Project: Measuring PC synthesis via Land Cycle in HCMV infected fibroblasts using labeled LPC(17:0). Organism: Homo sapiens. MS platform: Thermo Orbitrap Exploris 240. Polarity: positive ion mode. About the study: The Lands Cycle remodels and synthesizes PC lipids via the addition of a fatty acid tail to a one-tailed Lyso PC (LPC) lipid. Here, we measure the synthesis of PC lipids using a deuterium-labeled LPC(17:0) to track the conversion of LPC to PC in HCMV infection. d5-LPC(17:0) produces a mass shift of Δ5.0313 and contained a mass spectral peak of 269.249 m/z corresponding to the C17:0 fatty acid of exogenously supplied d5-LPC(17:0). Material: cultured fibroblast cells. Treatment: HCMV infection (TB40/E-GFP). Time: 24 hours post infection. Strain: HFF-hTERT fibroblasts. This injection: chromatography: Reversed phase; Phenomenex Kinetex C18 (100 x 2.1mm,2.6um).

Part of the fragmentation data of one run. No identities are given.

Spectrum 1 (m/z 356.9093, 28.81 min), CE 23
(73.0468 416)
(91.0574 422)
(202.0777 1000)
(208.1676 260)
(270.2901 255)
(287.0071 328)

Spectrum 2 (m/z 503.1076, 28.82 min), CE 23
(113.1173 268)
(113.8928 208)
(133.0712 208)
(149.0450 440)
(202.0780 1000)
(219.8555 181)
(274.8378 204)
(281.0514 259)
(299.0607 944)
(347.9230 230)
(394.0483 190)
(415.0360 734)

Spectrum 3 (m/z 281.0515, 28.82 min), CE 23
(70.9965 234)
(83.0006 193)
(91.0942 196)
(202.0774 1000)
(253.9730 186)
(264.7661 214)
(281.0519 361)

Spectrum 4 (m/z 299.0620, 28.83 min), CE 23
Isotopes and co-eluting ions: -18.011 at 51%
(66.9032 216)
(78.0560 230)
(155.9977 269)
(167.0342 250)
(202.0776 1000)
(299.0623 328)

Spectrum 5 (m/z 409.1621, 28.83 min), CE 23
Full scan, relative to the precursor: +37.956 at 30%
(99.8554 169)
(140.8747 172)
(187.2213 160)
(202.0776 1000)
(227.7472 168)
(229.2021 166)
(404.9520 177)
(409.1628 526)

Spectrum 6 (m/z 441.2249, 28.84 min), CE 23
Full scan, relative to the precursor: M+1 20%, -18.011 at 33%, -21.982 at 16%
(64.9722 47)
(117.0854 52)
(122.9654 47)
(159.9587 48)
(202.0779 263)
(221.0676 46)
(351.1380 47)
(441.2243 1000)

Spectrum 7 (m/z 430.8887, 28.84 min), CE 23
(202.0773 1000)
(203.0807 357)
(340.4068 247)
(345.0875 262)
(359.0285 258)
(361.0266 451)
(371.3131 260)
(390.8967 237)

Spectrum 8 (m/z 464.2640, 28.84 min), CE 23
(59.2403 170)
(66.6183 175)
(72.4233 172)
(127.1896 150)
(130.7343 155)
(145.5448 175)
(154.5059 180)
(178.2358 196)
(190.4235 170)
(202.0776 1000)
(254.5232 158)
(357.7172 159)
(373.8753 188)

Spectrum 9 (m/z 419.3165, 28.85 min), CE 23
(56.0710 208)
(86.0806 221)
(109.9056 200)
(150.9758 210)
(202.0779 1000)
(335.1527 217)

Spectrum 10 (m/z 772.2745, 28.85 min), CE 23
(118.9381 195)
(120.0710 177)
(163.8507 157)
(202.0777 1000)
(203.0831 186)
(303.2865 149)
(320.6859 177)
(326.3385 152)
(346.8272 167)
(413.7399 186)
(469.2470 170)
(735.5546 212)

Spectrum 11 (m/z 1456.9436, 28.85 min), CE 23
(202.0773 1000)
(247.9053 187)
(257.7918 205)
(294.2087 212)
(344.4128 180)
(374.2390 210)
(520.4099 172)

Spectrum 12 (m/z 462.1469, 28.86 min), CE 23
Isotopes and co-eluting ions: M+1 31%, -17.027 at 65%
(93.0622 298)
(169.0344 268)
(202.0777 1000)
(203.0834 309)
(213.7539 233)
(282.7706 257)
(384.8315 249)

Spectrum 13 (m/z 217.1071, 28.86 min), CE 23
(81.8920 308)
(184.8198 292)
(197.1287 283)
(202.0776 837)
(217.1065 1000)

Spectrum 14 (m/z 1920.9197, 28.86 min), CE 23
(162.1799 408)
(162.5429 396)
(187.9310 397)
(199.2952 468)
(202.0776 1000)
(228.9424 457)
(419.4459 454)
(445.9000 423)
(566.2296 392)
(616.7095 424)

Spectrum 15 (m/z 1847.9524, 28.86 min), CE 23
(164.3021 293)
(175.5961 296)
(202.0780 1000)
(345.2786 342)
(352.0982 304)
(362.3848 330)
(679.2823 361)
(1026.3004 306)
(1460.3258 333)
(1480.9312 330)

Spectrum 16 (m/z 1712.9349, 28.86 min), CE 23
(190.7207 292)
(191.5597 321)
(202.0779 1000)
(204.8686 289)
(220.5388 359)
(229.0211 288)
(249.7647 329)
(279.8113 279)
(289.3855 311)
(389.1022 308)
(638.8761 303)
(742.3610 319)
(1033.3279 384)
(1225.5994 367)
(1571.3386 387)

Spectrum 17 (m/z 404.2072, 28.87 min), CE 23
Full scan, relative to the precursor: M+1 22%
(56.9676 190)
(79.9213 199)
(202.0781 1000)
(353.3984 227)

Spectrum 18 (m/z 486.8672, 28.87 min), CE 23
(169.8513 235)
(202.0777 1000)
(203.0824 184)
(367.8376 197)
(437.4121 190)

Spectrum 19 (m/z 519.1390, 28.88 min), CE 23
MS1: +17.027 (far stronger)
(90.1103 244)
(116.9396 224)
(142.9304 238)
(202.0779 1000)
(220.8201 268)
(331.1185 250)
(363.0477 247)
(397.3701 254)
(466.4673 284)
(511.5999 239)

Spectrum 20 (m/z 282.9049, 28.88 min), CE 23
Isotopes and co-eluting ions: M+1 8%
(163.8508 159)
(202.0775 1000)
(235.7958 163)
(242.8472 158)

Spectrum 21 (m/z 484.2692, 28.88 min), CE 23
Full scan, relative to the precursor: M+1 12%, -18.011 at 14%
(72.9366 226)
(202.0777 1000)
(296.1383 202)
(412.9868 250)
(484.2760 218)

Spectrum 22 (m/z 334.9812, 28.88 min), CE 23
(202.0781 1000)
(205.0231 259)
(271.0815 187)
(286.7485 175)
(315.7792 167)

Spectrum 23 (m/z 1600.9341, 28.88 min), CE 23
(202.0779 1000)
(230.4750 258)
(278.7291 219)
(371.3204 234)
(392.6379 258)
(628.6685 255)
(792.0731 239)
(894.9491 259)
(1323.9569 268)

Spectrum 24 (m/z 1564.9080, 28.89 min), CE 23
(157.8781 290)
(193.7551 270)
(202.0779 1000)
(203.0814 336)
(226.2245 330)
(299.6288 309)
(317.4347 307)
(371.9738 292)
(969.6816 283)
(1065.3790 325)

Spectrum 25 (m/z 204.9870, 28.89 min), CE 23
(88.9780 112)
(90.9888 96)
(177.9332 110)
(202.0775 501)
(204.9869 1000)

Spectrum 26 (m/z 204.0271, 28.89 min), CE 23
(68.9143 145)
(89.8629 164)
(90.9940 149)
(101.1133 135)
(175.8188 167)
(202.0773 736)
(204.0270 1000)

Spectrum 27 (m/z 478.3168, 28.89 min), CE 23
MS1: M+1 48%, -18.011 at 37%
(55.0024 266)
(59.9919 328)
(89.8839 264)
(150.9525 273)
(202.0779 1000)
(235.1922 248)
(410.8557 317)
(411.3486 257)

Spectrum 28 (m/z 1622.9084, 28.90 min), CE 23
(202.0776 1000)
(205.0600 200)
(223.8513 176)
(236.8605 191)
(238.6401 172)
(260.0667 203)
(1147.9073 225)
(1557.7292 216)

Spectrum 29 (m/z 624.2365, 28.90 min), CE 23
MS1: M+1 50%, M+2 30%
(68.9968 253)
(118.0727 262)
(143.0528 280)
(192.9541 285)
(202.0781 1000)
(246.7311 273)
(307.8073 276)

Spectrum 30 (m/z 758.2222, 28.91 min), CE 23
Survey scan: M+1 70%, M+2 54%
(91.9656 41)
(118.9310 43)
(136.0914 39)
(149.0448 55)
(167.0556 107)
(202.0778 191)
(210.0189 44)
(221.0844 116)
(225.0426 69)
(228.2856 41)
(239.0955 178)
(281.0509 223)
(295.1034 68)
(299.0616 1000)
(341.0195 86)
(355.0698 412)
(359.0287 347)
(415.0368 422)
(429.0890 573)
(439.0222 45)
(496.2144 37)
(503.1078 526)

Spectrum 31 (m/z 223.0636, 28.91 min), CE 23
(146.9264 172)
(174.0520 165)
(200.8275 178)
(202.0775 1000)
(207.7537 178)
(223.0634 917)

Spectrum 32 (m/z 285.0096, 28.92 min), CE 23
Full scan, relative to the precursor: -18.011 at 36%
(63.0032 394)
(138.1149 305)
(148.1566 309)
(202.0780 1000)

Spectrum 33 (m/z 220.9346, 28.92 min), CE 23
(50.0304 189)
(90.9766 1000)
(105.1324 162)
(117.1560 166)
(132.9766 164)
(202.0780 647)

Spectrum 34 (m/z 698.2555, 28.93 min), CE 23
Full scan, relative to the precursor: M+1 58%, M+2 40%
(88.9782 280)
(102.1137 241)
(132.9343 248)
(176.1974 252)
(202.0778 1000)
(203.0831 273)
(221.0842 562)
(239.0950 521)
(295.1030 598)
(369.1214 859)
(512.8692 295)

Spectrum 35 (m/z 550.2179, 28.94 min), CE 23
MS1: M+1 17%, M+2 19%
(116.0160 234)
(150.9992 255)
(163.8984 200)
(164.0211 207)
(202.0779 1000)
(206.1754 210)
(214.9528 208)
(335.2922 201)
(373.8795 200)
(432.0049 213)

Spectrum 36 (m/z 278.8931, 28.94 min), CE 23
(76.8740 284)
(77.0334 341)
(77.9181 313)
(77.9849 233)
(152.9577 258)
(162.2037 274)
(168.0722 261)
(202.0779 1000)
(227.7703 262)
(269.9978 261)

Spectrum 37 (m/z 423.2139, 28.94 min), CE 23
(59.9111 101)
(182.9582 125)
(183.8591 119)
(187.8656 126)
(202.0778 557)
(269.9039 120)
(330.3858 124)
(350.2738 127)
(374.3677 153)
(423.2140 1000)

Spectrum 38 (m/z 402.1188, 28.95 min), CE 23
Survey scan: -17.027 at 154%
(56.0221 228)
(79.0145 201)
(91.9722 255)
(135.0167 209)
(150.1190 260)
(202.0775 1000)
(241.7307 212)
(271.2049 245)
(358.3334 242)

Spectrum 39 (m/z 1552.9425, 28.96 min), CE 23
(161.3394 311)
(195.1600 267)
(202.0780 1000)
(281.2009 267)
(287.5004 329)
(307.3971 282)
(310.4445 247)
(342.4644 276)
(439.5654 302)
(478.0742 288)
(495.6227 275)
(771.9124 279)
(1215.8706 319)

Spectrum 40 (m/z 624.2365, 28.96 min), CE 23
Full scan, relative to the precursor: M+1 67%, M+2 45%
(114.9894 172)
(179.0434 159)
(202.0779 1000)
(265.1666 162)
(305.2586 167)
(310.7073 162)

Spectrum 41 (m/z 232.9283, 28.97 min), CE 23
(68.9015 184)
(88.9785 193)
(202.0777 1000)
(203.0824 142)

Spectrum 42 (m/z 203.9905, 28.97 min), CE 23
(58.0125 132)
(59.0064 124)
(61.0121 127)
(165.9146 134)
(202.0780 571)
(203.9906 1000)

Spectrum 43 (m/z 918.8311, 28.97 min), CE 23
(157.8257 375)
(172.8000 348)
(202.0779 1000)
(203.0824 401)
(226.9733 373)
(230.2829 458)
(238.7581 404)
(572.6476 424)
(690.4214 410)

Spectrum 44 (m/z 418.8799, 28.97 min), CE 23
(137.9308 240)
(202.0779 1000)
(203.0834 256)
(282.9041 279)

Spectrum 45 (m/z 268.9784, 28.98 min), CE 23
(56.0015 216)
(66.9748 196)
(68.9060 186)
(202.0778 1000)
(225.1633 176)

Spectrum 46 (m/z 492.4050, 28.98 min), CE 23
(55.6758 240)
(59.5433 237)
(62.3504 236)
(67.6827 228)
(80.8262 233)
(88.7050 267)
(115.0602 285)
(138.6632 263)
(202.0777 1000)
(482.2300 253)

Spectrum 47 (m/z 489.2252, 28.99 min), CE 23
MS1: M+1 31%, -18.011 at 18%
(187.8986 71)
(202.0779 292)
(236.8797 74)
(285.1489 69)
(400.9838 134)
(489.2249 1000)

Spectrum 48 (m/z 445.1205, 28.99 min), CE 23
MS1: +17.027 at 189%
(89.9837 240)
(137.1735 245)
(202.0777 1000)
(359.0288 624)

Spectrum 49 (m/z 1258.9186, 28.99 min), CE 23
(183.5482 234)
(194.7920 224)
(202.0780 1000)
(293.6872 218)

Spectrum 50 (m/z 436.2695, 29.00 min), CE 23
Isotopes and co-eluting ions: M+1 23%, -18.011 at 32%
(83.8654 303)
(123.9668 329)
(142.1091 348)
(186.9156 342)
(202.0780 1000)
(321.3775 343)

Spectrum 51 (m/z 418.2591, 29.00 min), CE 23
(77.9414 156)
(165.8957 141)
(201.2054 149)
(202.0778 1000)
(238.8793 152)
(240.1152 179)
